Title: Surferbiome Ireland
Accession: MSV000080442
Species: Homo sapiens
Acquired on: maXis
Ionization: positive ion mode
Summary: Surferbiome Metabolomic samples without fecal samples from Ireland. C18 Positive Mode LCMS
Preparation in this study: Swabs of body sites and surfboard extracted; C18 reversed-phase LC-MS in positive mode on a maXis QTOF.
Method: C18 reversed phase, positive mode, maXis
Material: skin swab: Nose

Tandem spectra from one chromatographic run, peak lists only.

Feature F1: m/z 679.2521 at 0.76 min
233.1823[49];276.1531[39];306.1473[42];337.1064[525];338.1078[100]
339.1115[47];365.1364[999];365.2031[40];366.1422[201];367.1438[54]
431.7361[41];524.8088[41];524.8817[42];631.0972[41]

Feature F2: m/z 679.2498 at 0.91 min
149.0581[41];163.0729[31];246.7632[30];307.1663[39];336.9382[33]
337.1061[476];338.1105[111];338.1717[33];363.0207[38];363.1722[31]
365.1363[999];366.1393[235];367.1330[64];368.1397[41]

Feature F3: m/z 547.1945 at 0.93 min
105.0366[24];149.0606[32];188.0716[65];205.0975[106];233.0775[146]
234.0875[33];255.0822[23];326.1454[26];335.1626[25];337.1047[999]
337.7598[24];338.1077[214];339.1058[27];339.1495[27]

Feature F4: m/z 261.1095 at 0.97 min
86.0961[315];95.0447[192];139.0416[242];143.1096[197];144.1029[203]
170.0583[195];176.1176[206];197.1249[197];199.1143[189];200.0663[209]
223.8041[215];241.0695[224];244.1201[192];261.1107[999]

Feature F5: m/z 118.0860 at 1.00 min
91.0526[143];118.0866[999]

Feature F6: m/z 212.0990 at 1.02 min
81.0314[41];105.0329[427];105.0552[42];106.0368[126];123.0780[44]
126.0531[39];138.1241[40];141.0149[41];149.0590[999];150.0618[184]
150.0926[53];151.0497[42];167.0705[43];195.1232[73]

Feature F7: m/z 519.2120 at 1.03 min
132.0801[81];170.0711[87];175.1479[86];188.0699[999];189.0685[196]
205.0984[756];206.1002[240];259.0496[83];260.1418[93];281.0889[102]
292.0688[100];337.1039[172];371.1129[86];507.5146[83]

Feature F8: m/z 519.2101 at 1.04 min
81.0368[113];81.9358[87];130.1227[96];147.0608[87];175.0900[107]
188.0710[999];189.0748[220];190.0799[85];205.0968[720];206.0992[258]
223.0876[87];268.0495[87];337.1056[236];347.1538[97]

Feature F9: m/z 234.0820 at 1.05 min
76.0430[389];106.0513[319];113.0728[286];125.0907[281];131.9705[291]
137.0654[272];141.0952[305];199.1056[310];203.2615[324];207.0654[300]
218.1216[296];222.0141[375];232.1563[343];234.0806[999]

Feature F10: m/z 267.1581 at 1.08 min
113.0730[365];121.0642[429];121.0839[359];125.0576[429];130.0889[371]
132.1100[455];159.0768[442];167.1044[416];171.1177[423];183.1025[378]
189.1636[365];222.1390[391];250.1660[365];267.1552[999]

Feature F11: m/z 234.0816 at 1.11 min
106.0352[421];111.1137[353];113.0583[387];121.0643[381];128.9601[381]
133.0944[503];137.0216[401];151.1576[408];153.0846[353];171.0710[462]
201.0660[448];202.0536[455];217.1037[482];234.0794[999]

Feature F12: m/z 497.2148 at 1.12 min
173.1494[109];181.1068[133];185.0915[145];195.0653[100];205.0989[113]
205.1282[106];209.9621[114];219.0009[106];297.1258[104];337.1057[999]
338.1078[320];340.1291[107];348.1554[109];365.1363[324]

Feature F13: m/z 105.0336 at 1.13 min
104.0995[292];104.8574[140];105.0328[999];105.0695[266]

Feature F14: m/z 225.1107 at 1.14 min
105.0346[427];127.1180[526];131.8567[473];143.0361[348];147.1158[329]
149.0928[427];161.1168[322];177.0556[421];182.9844[486];197.0136[315]
201.9916[394];207.0860[348];207.1382[394];225.1079[999]

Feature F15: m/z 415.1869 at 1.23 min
102.0912[196];149.0616[190];167.0801[227];188.0683[999];189.0871[265]
195.9769[196];205.0956[946];206.1172[224];211.1042[199];224.1225[177]
283.0258[283];336.9966[187];358.0837[193];413.1383[196]

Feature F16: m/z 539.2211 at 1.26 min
116.0708[81];118.0884[71];149.0559[63];219.1360[83];225.1111[100]
271.8908[68];283.1493[101];311.1962[81];337.1051[999];338.1059[135]
366.1366[72];387.0737[63];492.1874[81];495.8058[64]

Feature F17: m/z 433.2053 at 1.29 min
118.0884[377];119.0928[181];136.0737[196];155.0695[184];159.0742[210]
188.0698[999];189.1116[208];195.1012[246];205.0947[400];227.0800[243]
233.0794[578];245.0331[208];357.0874[184];393.0372[184]

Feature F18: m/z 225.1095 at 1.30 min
105.0337[345];111.0738[324];113.0582[303];123.0782[371];125.0955[413]
149.0946[345];155.1749[403];157.0849[366];158.0131[371];175.0509[345]
191.1400[319];195.1096[366];215.0912[434];225.1126[999]

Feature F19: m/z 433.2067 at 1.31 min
118.0843[522];146.0567[400];147.0627[683];149.0606[438];188.0715[999]
205.0962[786];216.0953[400];225.1064[870];233.0775[651];235.0553[458]
261.1017[367];302.1276[541];341.1438[445];395.2830[387]

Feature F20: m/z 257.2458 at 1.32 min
76.0380[155];105.0335[181];111.0424[158];125.9082[166];130.0595[166]
133.0875[171];151.0817[158];163.0751[999];164.0848[194];212.9189[176]
239.1183[171];239.1445[329];241.1066[153];248.0890[186]

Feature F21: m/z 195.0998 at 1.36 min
101.0591[437];124.0880[655];125.0630[378];132.0277[588];133.0827[999]
151.0382[470];151.0914[520];154.0772[403];161.0887[546];165.0639[579]
167.1185[369];179.0898[512];179.1084[554];188.0878[638]

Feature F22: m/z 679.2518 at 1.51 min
137.0680[48];163.0795[43];164.0730[52];337.1030[999];337.1429[43]
338.1051[114];341.2611[48];363.1229[42];365.1362[998];365.1953[47]
366.1362[286];367.1403[78];409.1237[44];496.1602[43]

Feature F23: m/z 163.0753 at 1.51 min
84.9606[180];93.0725[107];99.0630[156];105.0331[503];106.0371[141]
120.0798[131];123.0407[126];128.0811[114];139.0510[187];143.9956[122]
145.0922[148];163.0767[999]

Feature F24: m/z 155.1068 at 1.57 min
81.0691[645];88.9725[575];93.0667[504];101.9386[486];109.0624[521]
109.0987[495];119.0885[486];127.1134[548];128.0699[548];137.0215[583]
137.0594[999];137.0932[557];152.0655[681];155.1030[681]

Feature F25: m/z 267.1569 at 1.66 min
85.0657[555];106.0475[546];120.0799[546];121.0380[629];135.0832[564]
139.0769[601];149.0898[592];157.0650[657];205.0798[555];205.7864[564]
207.1001[518];209.1133[537];233.1089[675];267.1550[999]

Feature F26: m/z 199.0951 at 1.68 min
95.0486[891];105.0345[426];109.0675[403];140.0437[387];145.0183[403]
163.0755[496];172.0968[488];177.0581[534];179.0235[488];180.1076[488]
181.0850[999];182.0885[426];183.0959[441];199.0956[867]

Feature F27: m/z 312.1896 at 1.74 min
95.0834[75];105.0308[344];109.1069[93];128.0631[80];149.0590[999]
182.0763[80];191.1343[77];202.0421[88];238.9998[87];266.1882[82]
275.1949[78];284.0313[82];294.2507[92];312.1884[314]

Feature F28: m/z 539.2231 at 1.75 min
120.0819[101];205.0909[97];223.0938[93];225.1070[300];226.1108[90]
337.1051[999];338.1104[178];339.1131[111];343.1106[97];353.0943[110]
365.1374[194];438.2601[90];464.1537[111];503.0736[88]

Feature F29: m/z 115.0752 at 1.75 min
114.0895[744];115.0153[554];115.0558[467];115.0748[999]

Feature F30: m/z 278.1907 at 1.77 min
91.0545[999];95.0853[500];99.0431[581];101.0633[647];189.0787[508]
192.1083[524];193.0849[557];203.0520[549];216.1301[540];225.1590[540]
241.1002[540];243.0920[491];261.1464[491];278.1927[753]

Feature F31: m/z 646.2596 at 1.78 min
105.0315[359];143.9215[219];149.0592[910];150.0622[318];312.1927[219]
315.1223[999];316.1165[284];316.1565[226];331.1813[226];332.1655[410]
333.1877[250];337.1045[958];371.1744[215];445.2244[387]

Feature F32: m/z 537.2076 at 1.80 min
110.0704[60];149.0678[62];173.0394[63];183.0972[67];225.0340[59]
225.1073[139];243.1356[65];261.1691[73];311.1542[67];337.1061[999]
337.1534[83];338.0665[61];338.1098[126];365.1366[116]

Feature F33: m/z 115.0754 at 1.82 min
76.9298[433];78.9815[366];97.0298[317];97.0649[97];98.0664[256]
115.0782[999]

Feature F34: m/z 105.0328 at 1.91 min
77.0345[28];81.0120[102];95.8566[144];105.0337[999]

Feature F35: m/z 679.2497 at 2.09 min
106.0371[31];193.0713[30];250.0591[36];266.1202[34];315.1326[30]
337.1045[541];338.1080[100];364.2070[35];365.1362[999];366.1408[227]
367.1380[37];372.1941[32];487.8094[35];664.3251[37]

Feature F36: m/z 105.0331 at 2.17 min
94.1206[242];105.0321[999]

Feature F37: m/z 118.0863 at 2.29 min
89.0625[97];118.0863[999]

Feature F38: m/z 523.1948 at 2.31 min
149.0582[48];163.0780[60];195.0953[50];209.0770[113];226.0820[48]
235.7445[62];251.1574[49];266.1171[54];281.1395[66];286.1444[49]
337.1051[999];338.1078[186];365.1334[88];493.2645[67]

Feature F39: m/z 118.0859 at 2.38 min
97.0043[310];118.0858[999]

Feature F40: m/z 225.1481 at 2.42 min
86.0955[415];97.0259[374];121.1015[654];123.1174[999];151.0427[397]
163.0888[532];173.0840[397];175.8725[427];179.1486[415];181.0551[415]
182.0551[461];196.1273[374];199.1510[415];207.1587[374]

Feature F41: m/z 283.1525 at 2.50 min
121.0642[100];123.0826[264];126.0578[100];134.1076[100];155.0535[106]
172.0604[626];176.1230[106];179.1203[107];189.0963[110];205.1234[100]
229.1219[104];247.1338[220];266.1407[150];283.1518[999]

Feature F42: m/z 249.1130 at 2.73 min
76.0380[114];82.0548[123];117.0690[133];131.0899[106];166.0566[127]
172.0083[114];173.1416[106];174.0714[112];183.0784[133];189.0490[119]
189.0900[110];213.1160[133];213.1396[130];249.1142[999]

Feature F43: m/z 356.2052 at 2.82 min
99.0611[177];99.0789[194];137.1030[172];147.0434[172];155.1055[261]
161.1318[168];234.1023[199];322.2048[194];327.1656[182];337.1821[300]
340.2132[235];345.6932[187];354.1921[999];356.2051[798]

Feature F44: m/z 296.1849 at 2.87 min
109.0654[223];131.0708[439];139.0556[208];149.1284[370];171.0864[223]
197.1137[241];209.1533[214];222.1596[322];237.0949[244];261.1529[232]
262.1819[208];277.1406[214];282.1634[232];296.1833[999]

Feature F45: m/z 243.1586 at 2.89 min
97.0669[781];115.1155[500];125.0948[881];143.1041[588];151.1110[670]
167.1083[564];183.1011[670];207.0982[523];207.1350[999];209.1522[546]
225.1111[629];227.1274[611];241.0973[494];243.1593[740]

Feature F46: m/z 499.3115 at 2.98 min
110.0724[58];123.0432[34];155.0714[33];156.0762[107];181.0496[999]
182.0518[138];183.0540[38];199.0594[95];213.0985[47];325.0925[47]
343.1026[147];344.1049[44];345.1164[32];499.3083[210]

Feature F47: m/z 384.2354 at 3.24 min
89.0587[28];124.0813[17];133.0835[32];153.0942[15];179.8221[14]
252.1757[15];287.1537[14];309.1997[67];350.2090[14];350.2350[17]
366.2430[21];367.0881[14];382.2190[158];384.2349[999]

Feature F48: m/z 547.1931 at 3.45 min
165.0538[29];197.1111[27];233.0795[145];234.0795[33];275.1720[28]
296.1909[34];316.1533[29];318.1783[29];335.1829[63];337.1055[999]
338.1089[191];339.1084[41];458.9013[36];544.2762[32]

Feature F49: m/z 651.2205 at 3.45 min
167.0672[32];252.0844[38];298.2006[41];333.1649[33];335.1799[235]
336.1804[38];337.1045[999];337.1433[83];337.1990[36];338.1078[261]
338.1967[78];339.1074[47];339.1836[32];351.2086[51]

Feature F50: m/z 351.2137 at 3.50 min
99.0769[72];109.0669[79];111.0467[68];131.0710[207];176.0835[119]
193.1212[70];225.1684[69];235.0963[181];250.1819[76];258.1520[69]
289.1755[118];315.1805[92];349.1977[106];351.2145[999]

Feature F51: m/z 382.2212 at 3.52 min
95.0485[85];127.0783[57];209.1180[74];250.1376[58];305.1766[57]
307.1928[114];362.1942[501];363.2010[107];363.2795[67];364.2068[158]
365.2054[110];367.2367[73];380.2035[456];382.2195[999]

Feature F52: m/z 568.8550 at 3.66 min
89.0599[332];133.0850[999];144.0721[252];178.0781[263];184.0732[681]
221.1351[498];243.1483[391];252.1289[297];287.1577[252];434.7805[328]
535.3249[256];566.2709[332];567.2811[346];567.3157[325]

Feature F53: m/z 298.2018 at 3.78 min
85.0656[412];107.0855[999];123.0817[436];127.1130[448];205.1567[715]
223.1713[430];227.1413[460];235.1955[430];239.2406[460];243.1938[623]
245.1458[472];257.2393[418];261.1917[460];275.1457[436]

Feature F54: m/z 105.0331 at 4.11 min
103.0494[24];105.0329[999]

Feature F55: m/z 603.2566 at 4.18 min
98.0684[52];125.0955[58];261.1105[510];262.1204[94];278.1950[129]
278.2340[54];293.1746[53];337.1090[82];363.1725[54];365.1351[999]
366.1425[257];366.2195[111];601.1793[76];601.3785[62]

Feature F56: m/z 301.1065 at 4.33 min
133.0874[450];137.0601[724];151.0719[397];184.1340[573];225.1003[409]
237.1014[409];241.0871[806];249.1796[409];267.2043[549];269.0792[999]
274.0815[631];282.1619[415];286.0780[427];301.1105[929]

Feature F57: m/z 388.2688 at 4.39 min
136.1085[473];147.1184[722];185.1137[514];189.1216[450];196.1076[462]
218.1025[589];227.0932[439];258.1699[889];279.2320[595];336.2572[508]
351.2181[791];352.2517[606];354.2661[999];388.2644[681]

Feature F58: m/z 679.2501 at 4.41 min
105.0669[86];221.1219[84];335.1813[130];337.1032[402];338.1088[153]
351.2115[112];365.1370[999];365.1949[99];366.1409[369];366.1885[90]
366.2224[183];367.2188[97];676.3556[85];677.3807[102]

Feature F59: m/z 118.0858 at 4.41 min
112.9756[92];118.0854[999]

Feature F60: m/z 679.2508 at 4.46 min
145.1117[77];251.1637[66];302.1838[66];316.2169[65];337.1042[526]
338.1086[72];346.2500[63];363.1764[70];365.1364[999];365.1883[73]
366.1406[237];366.2231[94];368.2382[101];677.4168[70]
